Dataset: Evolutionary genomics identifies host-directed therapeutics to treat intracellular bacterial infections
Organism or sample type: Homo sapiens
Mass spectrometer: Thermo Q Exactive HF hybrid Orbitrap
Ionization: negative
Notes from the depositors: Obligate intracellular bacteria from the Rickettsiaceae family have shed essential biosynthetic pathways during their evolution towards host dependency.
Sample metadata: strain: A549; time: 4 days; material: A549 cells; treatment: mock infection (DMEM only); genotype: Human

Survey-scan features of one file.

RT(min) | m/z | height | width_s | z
9.09 | 394.925 | 1.3e5 | 2 | -
9.09 | 264.874 | 1.2e5 | 2 | -
9.09 | 352.968 | 1.1e5 | 3 | -
9.10 | 361.018 | 4.3e5 | 3 | 1
9.10 | 247.093 | 3.5e5 | 3 | -
9.10 | 193.035 | 3.2e5 | 9 | -
9.10 | 359.003 | 3.0e5 | 2 | -
9.10 | 422.953 | 2.3e5 | 2 | -
9.10 | 647.066 | 2.0e5 | 2 | -
9.10 | 391.016 | 2.0e5 | 2 | -
9.10 | 553.048 | 1.5e5 | 2 | -
9.10 | 189.932 | 1.1e5 | 20 | -
9.11 | 415.022 | 2.2e5 | 2 | -
9.11 | 80.758 | 1.2e5 | 2 | -
9.11 | 132.868 | 1.1e6 | 3 | -
9.11 | 134.865 | 9.0e5 | 3 | -
9.11 | 154.027 | 5.3e5 | 3 | -
9.11 | 136.863 | 3.6e5 | 3 | -
9.11 | 218.035 | 2.9e5 | 2 | -
9.11 | 91.020 | 2.7e5 | 3 | -
9.12 | 463.102 | 4.7e5 | 2 | -
9.12 | 444.033 | 2.1e5 | 2 | -
9.12 | 242.900 | 1.5e5 | 2 | -
9.13 | 362.929 | 9.9e5 | 2 | -
9.13 | 855.009 | 4.5e5 | 2 | -
9.13 | 825.353 | 8.1e5 | 3 | -
9.13 | 247.039 | 8.0e5 | 3 | -
9.13 | 510.859 | 6.9e5 | 7 | -
9.13 | 404.053 | 6.4e5 | 2 | -
9.13 | 259.022 | 4.3e5 | 2 | -
9.14 | 867.898 | 1.1e6 | 3 | -
9.14 | 96.701 | 8.3e5 | 8 | -
9.14 | 575.970 | 3.4e5 | 2 | -
9.15 | 97.974 | 1.2e6 | 7 | -
9.15 | 203.067 | 3.6e5 | 1 | -
9.15 | 782.808 | 1.4e6 | 3 | -
9.15 | 742.333 | 6.5e5 | 5 | -
9.15 | 880.785 | 6.3e5 | 5 | -
9.15 | 588.859 | 4.6e5 | 3 | -
9.15 | 62.964 | 3.8e5 | 7 | -
9.16 | 132.946 | 1.4e6 | 9 | -
9.16 | 490.882 | 9.5e5 | 3 | -
9.16 | 80.963 | 8.9e5 | 3 | -
9.16 | 97.726 | 6.1e5 | 7 | -
9.16 | 88.040 | 6.0e5 | 3 | -
9.16 | 840.310 | 5.9e5 | 7 | -
9.16 | 79.967 | 5.0e5 | 5 | -
9.17 | 97.239 | 8.4e5 | 6 | -
9.17 | 791.323 | 8.0e5 | 4 | -
9.17 | 194.182 | 6.2e5 | 5 | -
9.17 | 134.943 | 5.7e5 | 5 | -
9.17 | 195.715 | 5.2e5 | 6 | -
9.17 | 177.940 | 4.2e5 | 5 | -
9.18 | 346.843 | 7.8e5 | 16 | -
9.18 | 542.797 | 6.8e5 | 6 | -
9.18 | 97.727 | 4.8e5 | 6 | -
9.21 | 444.820 | 9.1e5 | 15 | -
9.22 | 293.019 | 1.2e6 | 7 | -
9.22 | 347.040 | 5.9e5 | 3 | -
9.22 | 142.978 | 3.6e5 | 5 | -
9.22 | 176.895 | 1.1e6 | 9 | -
9.22 | 229.067 | 3.0e5 | 10 | -
9.24 | 189.052 | 4.3e5 | 3 | -
9.26 | 209.024 | 5.5e5 | 3 | -
9.26 | 261.038 | 2.3e5 | 3 | -
9.26 | 198.918 | 1.9e5 | 10 | -
9.26 | 62.964 | 2.1e5 | 6 | -
9.28 | 292.828 | 7.2e5 | 4 | -
9.28 | 233.078 | 3.7e5 | 3 | -
9.28 | 608.836 | 2.1e5 | 13 | -
9.30 | 294.871 | 6.1e5 | 20 | -
9.31 | 90.988 | 2.8e5 | 5 | -
9.32 | 281.039 | 1.7e5 | 4 | -
9.32 | 194.182 | 1.5e5 | 3 | -
9.33 | 97.239 | 3.6e5 | 4 | -
9.33 | 96.701 | 3.2e5 | 4 | -
9.33 | 195.716 | 1.9e5 | 4 | -
9.33 | 434.864 | 1.6e5 | 4 | -
9.33 | 152.904 | 1.5e5 | 14 | -
9.33 | 406.076 | 1.4e5 | 7 | -
9.33 | 348.843 | 1.1e5 | 5 | -
9.34 | 236.078 | 2.9e5 | 2 | -
9.34 | 91.019 | 2.9e5 | 16 | -
9.34 | 82.972 | 1.3e5 | 23 | -
9.35 | 196.894 | 9.5e5 | 21 | -
9.35 | 261.073 | 6.9e5 | 2 | -
9.35 | 242.900 | 3.1e5 | 18 | -
9.35 | 524.975 | 1.7e5 | 3 | -
9.35 | 512.823 | 1.5e5 | 8 | -
9.35 | 791.322 | 1.3e5 | 7 | -
9.36 | 89.024 | 1.4e6 | 31 | -
9.36 | 244.167 | 8.3e5 | 2 | -
9.36 | 426.998 | 6.5e5 | 5 | -
9.36 | 253.050 | 3.4e5 | 2 | -
9.36 | 90.987 | 2.8e5 | 14 | -
9.36 | 342.144 | 2.5e5 | 2 | -
9.36 | 308.099 | 2.3e5 | 9 | -
9.36 | 391.905 | 1.2e5 | 8 | -
9.37 | 345.070 | 3.5e5 | 2 | -
9.37 | 405.091 | 2.3e5 | 2 | -
9.38 | 247.093 | 8.8e5 | 2 | -
9.38 | 194.957 | 4.9e5 | 3 | -
9.38 | 307.115 | 3.8e5 | 2 | -
9.38 | 410.564 | 1.5e5 | 6 | -
9.39 | 219.062 | 2.7e5 | 2 | -
9.39 | 293.011 | 2.0e5 | 4 | -
9.39 | 128.035 | 1.6e5 | 29 | -
9.39 | 398.026 | 8.6e5 | 5 | 1
9.39 | 373.065 | 2.2e5 | 2 | -
9.39 | 203.067 | 1.7e5 | 2 | -
9.39 | 266.967 | 1.7e5 | 10 | -
9.39 | 170.991 | 1.3e5 | 22 | -
9.39 | 168.991 | 1.0e5 | 10 | -
9.40 | 233.078 | 4.5e5 | 3 | -
9.41 | 275.088 | 5.5e5 | 3 | -
9.41 | 301.117 | 1.2e5 | 3 | -
9.41 | 331.055 | 1.1e5 | 2 | -
9.41 | 446.820 | 1.1e5 | 4 | -
9.41 | 300.049 | 1.3e6 | 5 | 1
9.41 | 249.145 | 2.7e5 | 3 | -
9.41 | 270.157 | 1.9e5 | 4 | -
9.41 | 291.943 | 1.6e5 | 3 | -
9.42 | 252.039 | 7.5e5 | 3 | -
9.42 | 304.115 | 4.9e5 | 2 | -
9.42 | 289.044 | 2.3e5 | 2 | -
9.42 | 232.094 | 1.9e5 | 2 | -
9.42 | 138.985 | 1.8e5 | 5 | -
9.42 | 496.003 | 1.6e5 | 4 | -
9.42 | 402.092 | 1.6e5 | 2 | -
9.42 | 288.997 | 1.0e5 | 11 | -
9.43 | 191.067 | 7.9e5 | 2 | 1
9.43 | 194.899 | 5.7e5 | 5 | -
9.43 | 386.033 | 2.4e5 | 2 | -
9.43 | 78.947 | 2.2e5 | 5 | -
9.43 | 198.895 | 1.4e5 | 9 | -
9.43 | 96.974 | 9.3e5 | 10 | -
9.43 | 293.019 | 2.1e5 | 3 | -
9.43 | 176.894 | 1.8e5 | 5 | -
9.43 | 292.836 | 1.8e5 | 5 | -
9.43 | 129.056 | 1.3e5 | 8 | -
9.44 | 188.068 | 1.2e5 | 3 | -
9.44 | 259.104 | 1.1e5 | 2 | -
9.45 | 136.863 | 9.2e5 | 13 | -
9.45 | 138.860 | 1.6e5 | 13 | -
9.45 | 350.929 | 1.3e5 | 5 | -
9.46 | 280.104 | 9.7e5 | 3 | 1
9.46 | 378.081 | 4.9e5 | 3 | -
9.46 | 590.194 | 1.2e5 | 3 | -
9.47 | 154.975 | 5.9e5 | 5 | -
9.47 | 252.952 | 3.0e5 | 4 | -
9.47 | 359.050 | 1.3e5 | 3 | -
9.48 | 287.029 | 3.9e5 | 3 | -
9.48 | 261.073 | 2.8e5 | 3 | -
9.48 | 474.079 | 2.6e5 | 3 | -
9.48 | 572.056 | 2.1e5 | 3 | -
9.49 | 271.081 | 1.1e6 | 3 | 1
9.49 | 96.953 | 9.7e5 | 3 | -
9.49 | 171.041 | 8.3e5 | 3 | 1
9.49 | 131.082 | 7.1e5 | 3 | -
9.49 | 278.125 | 7.1e5 | 3 | -
9.49 | 179.142 | 6.5e5 | 3 | -
9.49 | 369.058 | 4.5e5 | 3 | -
9.49 | 189.052 | 4.4e5 | 3 | -
9.49 | 467.035 | 4.4e5 | 3 | -
9.49 | 565.012 | 3.2e5 | 3 | -
9.49 | 138.126 | 3.1e5 | 3 | -
9.49 | 376.102 | 2.7e5 | 3 | -
9.49 | 662.989 | 1.4e5 | 3 | -
9.49 | 219.110 | 1.5e5 | 3 | -
9.49 | 174.101 | 9.9e4 | 3 | -
9.51 | 242.151 | 3.5e5 | 8 | 1
9.51 | 237.897 | 2.5e5 | 10 | -
9.51 | 260.089 | 1.5e5 | 3 | -
9.51 | 272.000 | 1.2e5 | 6 | -
9.51 | 186.934 | 1.2e5 | 16 | -
9.52 | 670.058 | 1.8e5 | 2 | -
9.52 | 768.034 | 1.0e5 | 2 | -
9.52 | 218.078 | 1.5e5 | 3 | -
9.53 | 436.966 | 4.9e5 | 3 | -
9.53 | 90.988 | 2.7e5 | 14 | -
9.53 | 534.943 | 2.0e5 | 2 | -
9.53 | 432.577 | 1.7e5 | 7 | 2
9.54 | 454.976 | 3.8e5 | 3 | -
9.54 | 380.939 | 2.9e5 | 2 | -
9.54 | 427.005 | 2.0e5 | 2 | -
9.54 | 403.556 | 1.9e5 | 7 | 2
9.55 | 515.058 | 1.3e5 | 2 | -
9.56 | 468.992 | 6.5e5 | 4 | -
9.56 | 322.045 | 1.1e6 | 4 | 1
9.56 | 547.084 | 1.1e6 | 2 | 1
9.56 | 272.054 | 5.4e5 | 3 | -
9.56 | 87.009 | 3.8e5 | 25 | -
9.56 | 68.260 | 2.9e5 | 3 | -
9.56 | 211.084 | 2.8e5 | 2 | -
9.56 | 145.098 | 2.5e5 | 2 | -
9.56 | 68.261 | 2.2e5 | 3 | -
9.56 | 291.028 | 1.1e5 | 3 | -
9.56 | 645.061 | 9.8e4 | 2 | -
9.57 | 232.931 | 7.2e5 | 15 | 1
9.57 | 533.068 | 4.1e5 | 3 | 1
9.57 | 274.105 | 3.1e5 | 2 | -
9.57 | 191.067 | 2.3e5 | 6 | -
9.57 | 566.969 | 1.9e5 | 4 | -
9.57 | 445.151 | 1.7e5 | 4 | -
9.57 | 341.025 | 1.5e5 | 3 | -
9.57 | 266.088 | 1.5e5 | 2 | -
9.57 | 372.963 | 1.4e5 | 2 | -
9.57 | 205.035 | 1.3e5 | 21 | -
9.57 | 392.997 | 1.0e5 | 3 | -
9.58 | 187.942 | 9.0e5 | 15 | -
9.58 | 420.022 | 2.7e5 | 6 | 1
9.58 | 441.020 | 2.5e5 | 3 | -
9.58 | 318.094 | 1.0e5 | 4 | -
9.59 | 784.151 | 1.4e6 | 3 | 1
9.59 | 229.937 | 4.2e5 | 15 | -
9.59 | 663.049 | 1.8e5 | 3 | -
9.59 | 117.019 | 1.8e5 | 142 | -
9.59 | 334.126 | 1.4e5 | 2 | -
9.59 | 426.162 | 1.0e5 | 2 | -
9.59 | 191.009 | 1.0e5 | 4 | -
9.59 | 370.979 | 9.6e5 | 5 | 1
9.59 | 377.013 | 2.7e5 | 10 | -
9.60 | 225.099 | 3.3e5 | 3 | -
9.60 | 497.102 | 1.0e5 | 2 | -
9.61 | 247.057 | 1.1e6 | 3 | 1
9.61 | 380.940 | 3.5e5 | 4 | -
9.61 | 345.034 | 2.7e5 | 3 | -
9.61 | 364.082 | 2.3e5 | 2 | -
9.61 | 229.047 | 1.6e5 | 3 | -
9.61 | 542.797 | 1.4e5 | 3 | -
9.62 | 254.991 | 3.7e5 | 2 | -
9.62 | 352.968 | 2.9e5 | 3 | -
9.62 | 440.984 | 1.9e5 | 2 | -
9.62 | 188.942 | 9.9e4 | 14 | -
9.63 | 664.118 | 7.4e5 | 3 | 1
9.63 | 754.360 | 5.4e5 | 2 | 2
9.63 | 435.119 | 4.5e5 | 2 | 1
9.63 | 96.986 | 4.3e5 | 5 | -
9.63 | 244.141 | 2.9e5 | 3 | -
9.63 | 96.975 | 2.4e5 | 8 | -
9.63 | 266.088 | 1.7e5 | 2 | -
9.63 | 356.015 | 1.5e5 | 2 | -
9.63 | 264.952 | 1.3e5 | 8 | -
9.63 | 184.938 | 1.3e5 | 4 | -
9.63 | 574.935 | 1.0e5 | 5 | -
9.64 | 552.953 | 2.0e5 | 5 | -
9.64 | 171.006 | 1.0e5 | 3 | -
9.64 | 288.987 | 3.5e5 | 6 | -
9.64 | 518.068 | 1.8e5 | 3 | -
9.65 | 617.029 | 7.2e5 | 3 | 1
9.65 | 64.756 | 4.8e5 | 4 | -
9.65 | 327.010 | 3.9e5 | 4 | -
9.65 | 64.757 | 3.7e5 | 4 | -
9.65 | 442.088 | 1.7e5 | 5 | -
9.65 | 715.007 | 1.4e5 | 3 | -
9.66 | 358.947 | 3.0e5 | 4 | -
9.66 | 779.083 | 2.7e5 | 3 | 1
9.66 | 427.005 | 2.3e5 | 3 | -
9.66 | 78.958 | 1.9e5 | 3 | -
9.66 | 378.981 | 1.7e5 | 6 | -
9.66 | 451.050 | 2.0e5 | 4 | -
9.66 | 437.061 | 2.0e5 | 3 | -
9.67 | 359.004 | 2.4e5 | 5 | -
9.67 | 455.980 | 1.6e5 | 5 | -
9.67 | 476.958 | 1.5e5 | 6 | -
9.67 | 540.066 | 1.0e5 | 5 | -
9.67 | 456.924 | 1.0e5 | 5 | -
9.68 | 233.930 | 2.1e5 | 14 | -
9.68 | 174.988 | 1.4e5 | 5 | -
9.68 | 382.550 | 8.0e5 | 4 | 1
9.68 | 216.135 | 6.3e5 | 3 | 1
9.68 | 289.033 | 3.1e5 | 5 | -
9.68 | 383.052 | 1.7e5 | 5 | 2
9.68 | 766.109 | 1.4e5 | 5 | -
9.68 | 470.058 | 1.3e5 | 4 | -
9.68 | 606.873 | 1.2e5 | 6 | -
9.68 | 568.035 | 1.1e5 | 3 | -
9.68 | 318.094 | 1.1e5 | 3 | -
9.68 | 191.009 | 1.1e5 | 5 | -
9.69 | 348.001 | 3.1e5 | 3 | -
9.69 | 274.152 | 2.0e5 | 2 | -
9.69 | 96.973 | 1.8e5 | 7 | -
9.69 | 387.010 | 1.5e5 | 4 | -
9.69 | 508.895 | 1.1e5 | 5 | -
9.70 | 90.988 | 2.9e5 | 15 | -
9.70 | 190.970 | 2.6e5 | 5 | -
9.70 | 193.024 | 2.4e5 | 21 | -
9.71 | 342.088 | 1.3e6 | 3 | 1
9.71 | 308.005 | 2.0e5 | 5 | -
9.71 | 405.982 | 1.7e5 | 4 | -
9.71 | 314.905 | 1.4e5 | 4 | -
9.71 | 444.819 | 1.4e5 | 4 | -
9.71 | 346.843 | 1.4e5 | 4 | -
9.71 | 394.059 | 1.2e5 | 3 | -
9.73 | 133.014 | 1.0e6 | 20 | 1
9.73 | 355.088 | 2.9e5 | 3 | 1
9.73 | 216.928 | 2.2e5 | 5 | -
9.73 | 246.073 | 1.6e5 | 3 | -
9.73 | 191.010 | 1.2e5 | 5 | -
9.73 | 173.009 | 1.0e5 | 8 | -
9.73 | 632.205 | 5.2e5 | 3 | 1
9.73 | 246.146 | 3.2e5 | 3 | 1
9.73 | 730.182 | 1.2e5 | 2 | 1
9.73 | 211.083 | 1.0e5 | 3 | -
9.74 | 230.126 | 2.4e5 | 6 | -
9.74 | 209.030 | 1.5e5 | 14 | -
9.75 | 282.121 | 1.5e5 | 3 | -
9.75 | 540.053 | 1.2e6 | 3 | 1
9.75 | 662.604 | 4.2e5 | 2 | -
9.75 | 73.568 | 2.5e5 | 3 | -
9.75 | 218.067 | 2.1e5 | 5 | -
9.75 | 73.569 | 1.7e5 | 3 | -
9.75 | 708.108 | 1.3e5 | 3 | -
9.75 | 430.205 | 1.3e5 | 3 | -
9.75 | 184.939 | 1.2e5 | 5 | -
9.75 | 730.090 | 1.1e5 | 3 | 1
9.75 | 165.525 | 9.9e4 | 3 | -
9.76 | 711.091 | 3.9e5 | 2 | 2
9.76 | 398.130 | 2.4e5 | 3 | 1
9.76 | 858.057 | 1.9e5 | 4 | 1
9.76 | 96.973 | 1.4e5 | 13 | -
9.76 | 185.031 | 1.0e5 | 12 | -
9.77 | 134.047 | 7.7e5 | 4 | 1
9.77 | 247.039 | 1.7e5 | 13 | -
9.77 | 391.147 | 1.6e5 | 2 | -
9.77 | 126.905 | 8.1e5 | 32 | -
9.77 | 195.051 | 1.7e5 | 12 | -
9.77 | 320.062 | 1.4e5 | 14 | -
9.77 | 186.990 | 1.2e5 | 11 | -
9.77 | 185.033 | 1.1e5 | 7 | -
9.78 | 96.987 | 3.6e5 | 6 | -
9.78 | 302.147 | 2.7e5 | 3 | 1
9.78 | 283.105 | 1.4e5 | 4 | 1
9.80 | 300.096 | 1.7e5 | 3 | -
9.80 | 202.120 | 1.4e6 | 3 | 1
9.80 | 89.024 | 1.4e6 | 8 | -
9.80 | 96.951 | 3.4e5 | 2 | -
9.80 | 190.969 | 2.3e5 | 2 | -
9.80 | 275.125 | 2.1e5 | 2 | -
9.80 | 241.094 | 1.8e5 | 3 | -
9.80 | 233.930 | 1.4e5 | 7 | -
9.80 | 191.009 | 1.4e5 | 8 | -
9.80 | 314.905 | 1.2e5 | 7 | -
9.80 | 159.965 | 1.1e5 | 7 | -
9.81 | 445.015 | 7.0e5 | 5 | 1
9.81 | 454.976 | 3.4e5 | 4 | -
9.81 | 358.947 | 1.6e5 | 3 | -
9.81 | 378.981 | 1.2e5 | 2 | -
9.82 | 111.009 | 6.2e5 | 21 | -
9.82 | 229.937 | 2.7e5 | 7 | -
9.82 | 191.030 | 1.3e5 | 18 | -
9.82 | 274.141 | 1.3e6 | 3 | 1
9.82 | 372.118 | 2.2e5 | 3 | -
9.82 | 380.939 | 1.8e5 | 6 | -
9.82 | 713.846 | 1.2e5 | 3 | 2
9.83 | 260.136 | 1.6e5 | 4 | -
9.83 | 273.157 | 1.3e5 | 3 | -
9.84 | 290.968 | 5.3e5 | 3 | 1
9.84 | 519.052 | 5.2e5 | 3 | 1
9.84 | 431.036 | 2.2e5 | 3 | -
9.84 | 112.937 | 1.4e5 | 2 | -
9.84 | 279.908 | 1.0e5 | 8 | -
9.84 | 593.089 | 1.0e5 | 2 | -
9.85 | 656.042 | 1.5e5 | 2 | 1
9.85 | 533.106 | 1.1e5 | 2 | -
9.85 | 184.941 | 1.0e5 | 8 | -
9.86 | 319.036 | 2.9e5 | 3 | -
9.86 | 114.933 | 2.0e5 | 3 | -
9.87 | 354.061 | 4.8e5 | 3 | 1
9.87 | 132.868 | 1.1e6 | 2 | -
9.87 | 134.865 | 9.5e5 | 2 | -
9.87 | 232.130 | 5.8e5 | 3 | 1
9.87 | 92.928 | 3.1e5 | 3 | -
9.87 | 136.863 | 2.9e5 | 2 | -
9.87 | 216.928 | 2.8e5 | 7 | -
9.87 | 308.099 | 2.7e5 | 11 | -
9.87 | 180.973 | 1.2e5 | 3 | -
9.87 | 530.173 | 1.1e5 | 3 | -
9.87 | 180.900 | 1.1e5 | 3 | -
9.87 | 177.034 | 1.0e5 | 12 | -
9.88 | 370.979 | 1.4e6 | 9 | 1
9.88 | 298.930 | 3.7e5 | 3 | -
9.88 | 377.013 | 3.3e5 | 6 | -
9.88 | 288.131 | 2.4e5 | 3 | -
9.88 | 269.089 | 2.3e5 | 2 | -
9.88 | 752.248 | 1.4e5 | 2 | -
9.88 | 259.141 | 1.2e5 | 5 | -
9.89 | 613.140 | 6.1e5 | 2 | 1
9.89 | 621.038 | 4.1e5 | 2 | 1
9.91 | 67.344 | 9.3e5 | 3 | -
9.91 | 151.519 | 6.2e5 | 2 | -
9.91 | 151.523 | 4.4e5 | 3 | -
9.91 | 704.052 | 4.4e5 | 4 | 1
9.91 | 628.057 | 4.2e5 | 4 | 1
9.91 | 633.034 | 3.9e5 | 3 | 1
9.91 | 260.125 | 3.4e5 | 6 | 1
9.91 | 67.454 | 3.1e5 | 2 | -
9.91 | 792.068 | 2.2e5 | 3 | 1
9.91 | 239.016 | 1.7e5 | 4 | -
9.91 | 633.537 | 1.4e5 | 3 | 2
